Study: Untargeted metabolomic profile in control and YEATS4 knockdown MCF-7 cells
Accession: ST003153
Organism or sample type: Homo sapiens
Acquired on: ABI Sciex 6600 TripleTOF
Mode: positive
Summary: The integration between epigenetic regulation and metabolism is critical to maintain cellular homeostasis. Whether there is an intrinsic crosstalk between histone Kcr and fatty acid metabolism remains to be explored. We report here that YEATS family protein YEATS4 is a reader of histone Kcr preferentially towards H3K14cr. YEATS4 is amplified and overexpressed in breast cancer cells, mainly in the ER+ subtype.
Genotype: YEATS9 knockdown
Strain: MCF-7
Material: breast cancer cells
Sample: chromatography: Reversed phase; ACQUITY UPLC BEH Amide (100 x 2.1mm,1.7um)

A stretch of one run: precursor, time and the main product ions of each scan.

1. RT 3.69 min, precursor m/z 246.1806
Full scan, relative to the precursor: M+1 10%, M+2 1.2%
57.0714	16
60.0818	30
85.0317	999

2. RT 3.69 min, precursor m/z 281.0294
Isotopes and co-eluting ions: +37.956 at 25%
57.0714	22
60.0818	44
76.9301	22
85.0304	999
144.1056	22
150.0364	13
187.1066	13
240.0013	13

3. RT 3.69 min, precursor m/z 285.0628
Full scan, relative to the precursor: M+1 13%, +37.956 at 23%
57.0395	159
82.0326	159
117.0606	159
134.0568	159
136.0673	636
137.0511	999
138.0582	159
148.0444	159
150.0295	159
152.0763	318
153.0101	318
156.9518	159
164.0753	159
179.0765	159
184.9483	159
186.0489	159
193.9874	318
202.1916	136
208.2291	159
210.0298	159
217.0800	159
218.1789	136
219.9490	136
220.1345	136
220.9213	136
221.8937	136
222.0843	136
225.0450	159
226.9634	159
227.1476	159
235.0630	159
256.1243	159
258.2180	159
262.2785	159
267.0500	159
268.0984	318

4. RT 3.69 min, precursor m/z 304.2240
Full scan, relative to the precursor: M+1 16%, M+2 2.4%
44.0506	18
55.0553	26
60.0807	66
69.0728	18
79.0549	18
83.0874	35
85.0291	999
97.1020	44
103.0412	18
111.1241	18
113.0614	26
125.0994	44
143.1102	18
144.1090	44
145.0570	44
154.0480	18
227.1371	26

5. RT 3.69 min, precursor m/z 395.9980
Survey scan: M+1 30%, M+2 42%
69.0681	333
85.0304	999
88.9971	333
96.9802	333
113.0539	333
128.1022	333
145.0620	333
146.0370	333
171.2004	333
180.0520	333
187.1489	333
201.9079	333
214.9608	333
227.1371	333
262.0623	285
262.1625	333
262.3058	285
262.8273	285
263.0985	285
263.9883	285
264.8270	285
269.9817	333
270.9454	333
290.1269	333
295.1829	333
295.3108	333
302.7423	285
304.2088	333
304.7361	285
324.8230	333
336.2643	333
337.6858	333
342.8342	333
364.6542	333
378.2343	333
389.1824	333

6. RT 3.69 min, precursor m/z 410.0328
50.0105	250
52.9383	250
58.9164	250
89.8836	250
94.9358	250
130.0790	250
137.9954	250
170.9670	250
189.1595	250
201.0362	250
223.2083	250
234.2385	250
237.9960	250
238.8923	250
245.9687	250
248.1157	250
278.0024	999
280.1483	250
294.6977	250
297.1104	250
300.7405	250
302.2584	214
302.8450	214
303.8658	214
304.8244	214
304.9275	250
308.9704	250
320.0057	500
328.0172	250
338.0035	250
345.0626	250
350.0301	250
354.0857	250
367.2916	250
392.1157	250
393.6561	250

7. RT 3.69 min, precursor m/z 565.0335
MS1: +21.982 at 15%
53.9710	400
94.0356	200
139.1004	200
155.9727	200
166.9645	200
173.1385	200
177.1147	200
197.9852	200
216.1927	200
259.9961	200
301.2745	200
328.3762	200
330.2379	200
354.9562	400
356.9077	171
357.9173	171
359.1360	200
359.9408	171
361.4302	171
367.9949	171
368.1729	171
378.4011	200
384.9686	400
400.9899	200
426.8834	200
439.2130	200
441.2181	200
444.9810	599
460.2469	400
462.9977	400
474.9889	999
493.0260	400
505.0153	200
547.9820	200
548.3538	200
565.0289	799

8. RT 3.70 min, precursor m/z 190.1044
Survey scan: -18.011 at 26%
43.9462	333
44.9638	333
45.9768	333
68.0627	333
74.0643	666
87.1060	333
98.9736	333
115.8428	333
117.0591	333
118.0694	999
118.8372	333
127.0529	285
128.0418	285
129.1510	285
129.8595	285
130.0677	285
131.0650	285
132.8343	285
133.0839	666
134.0649	333
136.1099	285
138.9761	285
143.0901	285
144.8539	285
145.0570	666
146.0607	666
147.0748	285
155.0718	666
155.8147	285
156.0745	666
158.0542	666
161.0756	333
171.0626	333
172.0676	999
173.0738	666
184.8069	333

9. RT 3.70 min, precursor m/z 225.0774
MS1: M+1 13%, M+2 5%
70.0656	23
72.0809	11
79.8918	11
80.0363	34
81.0618	11
82.0670	129
83.0016	113
86.0130	23
91.0586	11
94.0683	11
96.0868	23
97.1242	11
98.9792	11
100.0193	11
101.0127	57
101.9541	57
102.0578	11
105.0380	11
109.0818	46
111.0057	57
111.9642	11
123.0939	11
124.0265	57
132.0176	23
137.0214	11
139.1253	34
143.0329	11
147.0952	11
151.1643	11
153.0553	437
154.0724	11
179.0727	57
180.0803	23
181.0850	23
197.0746	23
225.0767	999

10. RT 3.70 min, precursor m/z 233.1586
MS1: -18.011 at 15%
44.0506	129
46.0655	257
53.0396	257
56.9642	129
74.0679	129
83.0016	257
86.0990	999
93.0637	129
100.1135	129
101.0098	257
102.0606	129
113.0166	129
115.0124	129
120.0753	129
127.0260	386
133.0109	129
134.0616	129
137.0247	129
138.1160	129
140.9680	110
141.8822	110
143.1187	110
145.0908	110
146.9828	110
147.9607	110
150.8724	110
151.0244	110
152.0815	129
153.0536	257
157.8157	110
158.0612	129
179.0821	129
189.0706	129
197.1042	257
225.0872	757
227.9214	129

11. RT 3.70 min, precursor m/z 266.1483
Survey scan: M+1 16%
60.0807	29
82.0288	11
85.0304	999
105.0365	107
123.0471	41
136.0657	66
137.0675	22
144.1090	12
148.0633	19
207.0748	26
266.1483	12

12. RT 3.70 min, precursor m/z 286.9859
47.9326	43
48.9892	43
51.9684	43
52.9353	43
60.0850	50
85.0317	999
91.8650	50
98.9778	50
100.9759	50
105.0351	151
112.9255	101
116.0638	50
128.9418	50
136.0640	101
137.0511	50
144.1056	151
152.0641	50
154.9371	776
155.9990	50
172.9518	202
179.0727	50
182.9830	50
196.9484	252
198.9652	340
204.9507	50
207.0687	101
214.9566	580
219.9615	50
222.8955	43
225.0197	50
226.9507	50
228.0593	43
228.2079	50
232.9733	50
266.1414	50
268.7615	50

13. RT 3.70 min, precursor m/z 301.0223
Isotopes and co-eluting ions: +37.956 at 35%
59.0578	250
73.8854	250
76.9326	500
81.9995	500
83.0938	250
98.9819	250
111.9761	250
134.0649	250
150.9708	500
154.9283	250
156.0376	250
156.9624	250
166.8992	250
168.9735	250
172.9555	250
178.9787	250
182.9849	749
189.0281	250
190.0206	214
190.9847	214
194.0069	214
194.9320	214
196.1032	214
196.9405	250
197.2365	214
197.8349	214
198.9514	250
200.8768	214
202.1397	214
210.9820	999
214.9546	250
228.9963	250
231.1792	250
240.9581	250
272.1775	250
284.1022	250

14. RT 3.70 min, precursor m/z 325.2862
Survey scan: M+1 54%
58.0673	500
59.0589	500
61.0585	500
69.0658	500
78.9874	999
83.0874	999
98.9750	500
100.0292	500
118.0663	500
151.8874	500
154.0532	500
156.0446	500
168.9516	500
196.9898	500
198.9791	999
210.9861	500
221.9963	428
223.0172	500
224.0216	428
225.8891	500
232.7545	428
232.9476	428
234.0342	428
235.1169	428
235.7573	428
237.1274	428
238.0003	500
238.9531	500
243.0000	999
247.0145	500
248.9355	428
249.1906	428
264.1116	500
284.0524	500
292.7299	500
308.1927	500

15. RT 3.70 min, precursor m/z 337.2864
54.0360	250
57.0353	250
59.0632	500
74.9365	250
86.0964	250
93.9388	250
135.1165	250
154.0916	999
182.0944	500
183.0078	250
186.1773	250
190.9944	250
217.9672	214
218.2536	214
218.8790	214
219.9407	250
222.1199	214
222.8473	214
226.1279	214
227.0650	214
231.1514	214
232.9497	214
236.9694	214
238.0025	749
240.9930	214
241.7441	214
242.9277	214
243.8112	214
246.1186	500
250.9752	214
253.9607	214
254.2542	214
264.8956	250
276.9887	250
279.0931	250
291.0372	250

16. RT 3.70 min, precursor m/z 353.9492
49.9668	250
53.0212	250
53.9720	250
58.8895	250
59.0600	500
122.0685	250
123.0705	250
130.0549	250
134.0405	250
135.0006	250
147.9692	250
174.8644	250
175.9160	250
182.0944	250
193.0412	250
199.9835	500
213.1185	250
215.1195	250
229.1260	250
241.0606	250
245.8210	250
245.9356	250
247.0057	250
260.0347	250
261.9805	250
267.0569	250
272.0106	250
275.1394	250
281.1206	250
285.9148	999
310.9696	250
312.9206	250
313.9208	500
324.7141	250
337.9441	250
340.9294	250

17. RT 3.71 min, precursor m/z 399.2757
40.9948	119
43.0545	237
70.0644	356
71.0798	119
127.0926	119
129.0631	119
155.0928	237
156.9448	119
159.0877	119
171.1122	237
183.1523	237
184.9597	119
189.1267	119
194.9339	119
198.9652	237
210.9555	119
213.1308	237
214.9484	119
226.2695	119
226.9592	593
236.9391	119
238.0025	237
238.9118	119
239.9992	119
241.0192	119
244.9734	474
254.9449	119
256.9797	237
266.9559	923
268.1789	119
272.1659	119
278.9405	119
316.9935	999
338.9912	356
340.9164	237
356.9980	237

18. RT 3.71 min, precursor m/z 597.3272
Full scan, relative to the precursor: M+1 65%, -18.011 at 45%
107.9968	500
150.8897	500
155.0141	500
165.9817	500
172.0621	500
176.8661	500
184.8260	500
225.1842	500
226.9613	500
245.2001	500
258.2655	500
283.0301	500
317.7120	500
322.0176	500
334.9589	500
336.6587	500
337.2856	999
338.9808	999
347.3716	500
355.3323	500
360.1328	500
360.8453	999
393.8430	500
409.1387	500
420.4299	500
429.2124	500
441.8471	500
474.9644	500
486.7923	500
513.0245	500
515.7944	500
516.1487	500
533.1219	500
537.0132	999
537.2673	500
537.9548	500

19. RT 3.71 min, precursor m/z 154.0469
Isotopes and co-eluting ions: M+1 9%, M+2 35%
40.9894	19
42.0352	19
43.0563	19
44.0506	19
45.9721	19
53.0396	19
65.0418	38
67.8958	19
75.0253	19
89.0409	19
90.0516	19
91.0600	439
92.0645	57
93.0569	19
95.0660	19
102.0493	95
104.0537	57
105.8462	19
111.0945	38
113.0091	19
114.9702	16
116.0487	19
117.0592	76
118.0679	999
118.8664	16
119.0779	768
122.0577	16
122.8913	16
123.0082	16
125.0177	19
126.0349	16
129.0520	38
137.0231	19
140.9597	19
142.9674	19
154.0462	38

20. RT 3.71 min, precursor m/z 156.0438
42.9651	39
44.0506	39
49.9450	39
50.9321	39
53.9865	39
55.0522	45
56.0567	91
56.9674	227
65.0407	91
66.0408	45
72.9378	45
81.0466	45
82.0518	181
83.0592	227
85.0797	45
91.0573	562
92.0483	45
93.0461	181
96.9954	91
101.0438	45
102.0464	45
104.0523	91
110.0763	181
117.0592	227
118.0694	999
119.0733	749
119.8552	39
119.9644	39
120.9732	39
121.0799	39
123.0425	39
125.0098	45
127.0197	45
129.0552	45
139.0159	45
142.8145	45

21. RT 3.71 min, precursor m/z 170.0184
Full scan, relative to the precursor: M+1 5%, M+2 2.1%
56.9653	999
61.9192	19
68.0511	38
70.0633	38
72.0535	19
81.0479	19
82.0594	19
82.9798	19
87.1074	19
92.0362	19
93.0447	19
95.0619	19
100.9957	95
107.0525	19
109.0789	19
110.9820	19
111.0931	19
118.0710	38
119.0764	38
120.0876	16
120.9624	16
122.1384	16
123.0768	16
124.0923	19
125.9907	16
129.1286	16
129.9732	16
130.8929	16
133.9494	16
135.9608	16
139.9138	16
144.1141	16
146.8891	16
153.0745	19
155.0351	19
158.9140	19

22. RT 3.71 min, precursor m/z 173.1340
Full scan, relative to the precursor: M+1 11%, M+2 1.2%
41.0389	95
42.0343	524
43.0563	32
44.0497	394
45.0354	11
55.0543	42
56.9621	21
59.0632	53
67.0566	11
69.0716	149
71.0608	112
72.0833	11
73.0675	103
81.0719	11
83.0003	11
85.0810	32
86.0977	999
87.0510	11
93.0217	11
97.0674	32
98.0947	11
100.9929	11
110.0999	21
111.0116	21
112.9240	21
115.0772	21
117.8863	11
118.0710	21
127.1243	135
130.1720	11
155.1244	21
156.1096	21
156.9589	11
173.1349	32

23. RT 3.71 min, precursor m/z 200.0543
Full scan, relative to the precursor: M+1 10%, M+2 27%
77.0411	11
91.0573	104
98.9764	138
117.0607	25
118.0679	488
119.0764	602
137.0198	18
141.0165	22
154.0462	999

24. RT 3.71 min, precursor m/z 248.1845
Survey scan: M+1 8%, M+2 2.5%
54.9855	13
57.0693	43
58.0770	20
60.0839	59
61.0848	13
71.9557	13
85.0291	999
86.0325	383
87.0352	687
91.0573	59
98.9792	104
101.0014	13
103.0569	13
117.0576	26
118.0664	206
119.0779	292
131.0908	13
137.0182	13
144.1056	20
145.1078	49
146.1134	26
154.0480	416
189.1055	26

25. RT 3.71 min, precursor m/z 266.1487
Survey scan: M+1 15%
60.0818	44
85.0304	999
105.0351	58
134.0357	32
136.0674	51
137.0511	23
144.1039	18
148.0684	12
207.0728	23

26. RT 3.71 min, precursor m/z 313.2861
41.0434	45
43.0563	91
48.0241	39
51.0345	39
55.0584	45
57.0725	227
59.0470	45
60.0785	45
63.0701	45
71.0881	91
79.0537	45
80.9543	45
81.0719	45
83.0861	136
85.0317	999
91.0586	45
95.0852	91
97.1062	45
102.1188	45
105.0380	45
109.1038	45
134.0324	45
136.0641	91
137.0462	181
156.9712	45
168.9772	91
199.9915	45
217.0905	45
230.9528	45
233.1750	45
235.2829	39
236.9133	45
254.2296	45
266.1437	45
288.7712	45
295.2602	45

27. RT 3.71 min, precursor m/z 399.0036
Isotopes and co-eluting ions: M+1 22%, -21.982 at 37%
70.0692	369
84.9903	123
85.1056	123
97.0300	246
98.9596	123
130.0662	123
154.0445	123
155.0824	123
156.0166	123
175.1898	123
183.1504	123
184.9483	246
189.1267	123
194.9281	246
198.9653	123
207.1416	123
211.0025	123
226.9635	492
229.1537	246
236.9500	246
238.0112	246
238.9640	246
240.0014	123
244.9713	492
250.1055	123
256.9708	492
266.9560	615
278.9500	246
284.9675	246
292.9681	246
298.9811	246
308.9655	369
317.0011	999
338.9939	369
340.9321	246
356.9980	246

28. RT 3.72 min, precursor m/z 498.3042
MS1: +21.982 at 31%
57.0714	93
69.0704	93
88.0385	279
111.0945	93
155.0159	93
173.0221	93
189.0881	93
197.1733	93
198.9653	93
229.1686	93
232.9648	93
239.2378	93
242.0502	93
250.9597	93
254.7228	93
266.9560	186
269.9933	93
311.0465	93
313.2862	999
316.9961	279
326.2913	186
333.3406	80
357.9626	93
361.0830	93
373.0049	93
381.1427	93
393.2687	93
399.1657	93
433.6905	93
442.2195	93
442.6718	93
445.9482	93
456.0177	93
461.4961	93
465.4869	93
485.9618	93

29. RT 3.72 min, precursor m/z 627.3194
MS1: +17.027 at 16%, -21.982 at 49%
98.9820	500
132.1145	250
143.0767	250
147.1259	250
149.1031	250
155.0124	999
159.0966	250
171.1306	250
173.1349	250
175.0950	250
177.1484	250
180.0596	250
187.1509	250
197.1299	250
209.0330	250
210.8657	250
211.1495	500
213.1288	250
227.1498	250
229.1622	500
237.1729	250
239.1944	250
240.1626	250
241.1676	250
266.8251	250
269.2433	250
283.2170	250
293.2376	749
299.0759	250
311.2448	999
313.2812	500
317.0761	500
367.3375	999
368.3402	500
385.2859	999
627.3162	999

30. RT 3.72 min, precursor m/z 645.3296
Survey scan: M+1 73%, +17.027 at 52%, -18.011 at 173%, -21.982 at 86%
98.9834	373
140.1467	125
155.0159	125
156.8586	125
161.1363	125
173.0202	125
183.1219	249
193.1291	125
196.8577	125
199.1457	125
201.1299	125
203.1340	125
209.1367	125
210.8269	125
213.1288	249
215.9531	125
221.1199	125
237.0993	125
239.0944	125
267.1902	125
269.2249	125
283.2383	125
293.2352	249
299.0686	125
311.2399	373
317.0736	373
325.0815	125
335.1005	125
356.0878	125
368.3402	249
372.1910	125
385.2914	999
454.1080	125
465.2262	125
580.4937	249
627.3162	249

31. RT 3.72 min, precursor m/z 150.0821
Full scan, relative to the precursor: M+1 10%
41.0407	19
45.0354	19
53.0396	19
55.0230	19
57.0502	19
65.0418	38
66.0419	19
67.0335	19
70.0480	19
77.0411	38
80.0238	19
82.0416	57
83.0387	19
92.0294	38
92.9160	19
94.0451	57
96.0606	19
104.0537	19
106.0458	95
107.0409	19
108.0611	38
109.0554	137
110.0129	19
111.9316	16
112.0416	16
113.9358	16
119.0396	145
120.9933	38
122.0375	38
123.0721	38
128.0132	19
133.0515	158
134.0519	57
135.0643	95
148.0240	19
150.0829	999

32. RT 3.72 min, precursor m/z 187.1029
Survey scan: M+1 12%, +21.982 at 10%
54.9521	250
55.0563	500
56.9674	749
69.0144	250
81.0441	250
85.0278	999
85.9739	250
88.0280	500
89.0197	250
94.0411	250
98.0098	500
100.9986	500
102.9984	250
109.0598	250
118.8710	250
119.8336	214
123.0612	250
123.8404	214
124.8575	214
127.1417	214
131.0280	214
133.0515	250
135.9428	214
138.9513	214
139.9039	214
140.0552	214
140.8980	214
141.0248	214
142.0414	214
142.1720	214
144.0280	214
150.0863	749
154.1457	214
155.1594	214
157.8087	214
170.0751	500

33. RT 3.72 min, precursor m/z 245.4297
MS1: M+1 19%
57.0703	33
60.0807	36
85.0304	999
112.0520	26
113.0555	30
144.1090	17
187.1009	17

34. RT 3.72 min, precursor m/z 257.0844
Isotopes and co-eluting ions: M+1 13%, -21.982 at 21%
54.9865	51
56.9685	51
60.0839	102
84.0806	51
85.0343	999
86.9383	51
90.0489	51
94.0819	51
98.9750	923
104.9862	51
106.0747	51
112.0565	51
112.9225	153
113.0540	51
125.0067	51
130.9379	51
140.0202	51
140.9214	102
144.1006	102
154.9354	153
156.9589	51
158.0171	51
158.9300	51
166.9355	51
171.0369	51
172.9518	51
176.8698	51
177.9518	102
179.2063	51
185.0305	102
187.1105	51
196.0049	51
201.1319	51
207.9818	51
214.9650	102
257.0879	102

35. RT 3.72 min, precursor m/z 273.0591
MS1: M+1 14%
70.9945	500
76.0244	500
82.0097	999
93.9648	500
98.9834	999
100.9746	500
103.0498	500
104.9833	500
112.9240	500
130.8624	500
130.9926	500
150.0622	500
150.9605	500
152.0780	999
158.9583	500
161.0988	500
162.1154	999
168.9626	500
172.9556	500
188.0806	500
190.8372	428
193.0959	428
194.9654	428
195.8042	428
200.9805	999
209.1631	500
214.0881	999
219.0891	500
228.2738	500
229.0814	500
239.9426	500
247.7286	500
252.7238	500
255.2345	500
256.9798	500
268.1306	500

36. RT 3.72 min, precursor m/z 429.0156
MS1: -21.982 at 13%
51.9603	200
62.0387	200
111.0990	200
112.0565	200
127.8399	200
136.8751	200
143.1860	200
147.0765	200
172.2060	200
183.8110	200
192.8811	200
210.9861	200
214.2218	200
214.8619	200
226.1892	200
226.9614	200
227.0715	200
252.9204	200
256.9708	200
263.1670	200
266.9560	599
278.9641	999
284.9651	400
286.9686	200
289.0364	200
296.3068	200
296.9821	200
298.1870	200
300.9990	200
301.9995	200
308.3112	200
308.9655	400
338.9783	799
347.0103	799
368.9851	799
429.0146	400

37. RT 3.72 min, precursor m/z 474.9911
44.9430	179
149.0431	179
183.9577	179
193.8035	179
200.2579	179
212.9135	179
221.9754	179
222.1262	179
229.0814	179
232.0455	179
232.9455	179
233.1257	179
263.3129	359
270.9247	179
282.8907	179
283.0515	179
284.3534	179
295.0212	179
295.9392	179
323.1687	179
325.0004	179
338.9758	179
340.9269	179
341.0775	179
342.9462	717
353.0182	179
354.9484	359
356.9582	179
360.0956	359
360.9442	359
369.2767	179
383.7564	179
384.9604	538
391.0145	179
403.3659	179
414.9698	999

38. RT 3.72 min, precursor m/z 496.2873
88.0425	121
99.0631	61
106.0501	211
134.9679	30
139.9039	30
155.0159	121
159.8597	30
167.9648	30
173.0276	61
173.1367	30
175.8937	30
177.1129	61
180.8828	30
182.1476	30
182.8823	30
184.0816	61
198.0960	30
208.0751	30
219.2222	61
237.2313	61
252.1834	61
253.1820	61
260.0619	61
285.8056	30
311.2672	999
319.0361	30
324.2686	91
326.0324	30
326.2862	30
329.1942	61
340.9010	30
342.9358	30
343.8889	61
351.9997	61
380.7779	61
391.2313	61

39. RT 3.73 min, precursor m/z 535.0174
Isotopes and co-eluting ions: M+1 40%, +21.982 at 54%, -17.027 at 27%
154.1876	77
157.8988	77
159.0310	77
160.0375	154
165.1211	77
174.9165	77
175.8900	77
177.9049	77
192.0759	77
219.2264	77
222.0299	77
222.8347	154
224.1668	77
228.1337	77
240.1081	77
266.0887	231
267.0938	154
291.0853	154
292.0908	308
307.2634	77
311.2721	385
324.2585	77
329.8678	77
337.1592	77
339.1284	77
340.0167	77
342.9540	77
350.1695	77
353.9350	77
354.9431	77
357.1946	77
384.9632	385
402.0658	154
414.9641	231
474.9921	999
535.0188	154

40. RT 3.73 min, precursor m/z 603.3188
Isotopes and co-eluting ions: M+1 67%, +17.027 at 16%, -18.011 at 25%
85.0693	266
107.0874	266
135.1296	133
147.1225	266
148.9796	266
155.0159	980
156.0166	133
161.1327	133
163.1136	266
171.1159	133
179.1800	133
185.1261	133
189.1654	133
199.1497	133
202.7796	133
203.1881	531
245.2331	266
269.2341	531
287.2496	999
292.0764	133
299.0540	133
317.0761	398
328.1013	133
335.0876	133
341.3267	266
342.3296	266
343.3210	531
343.9619	133
360.0689	133
361.2993	266
362.8665	133
367.0951	133
413.7940	133
431.2764	133
441.2596	398
474.9921	266
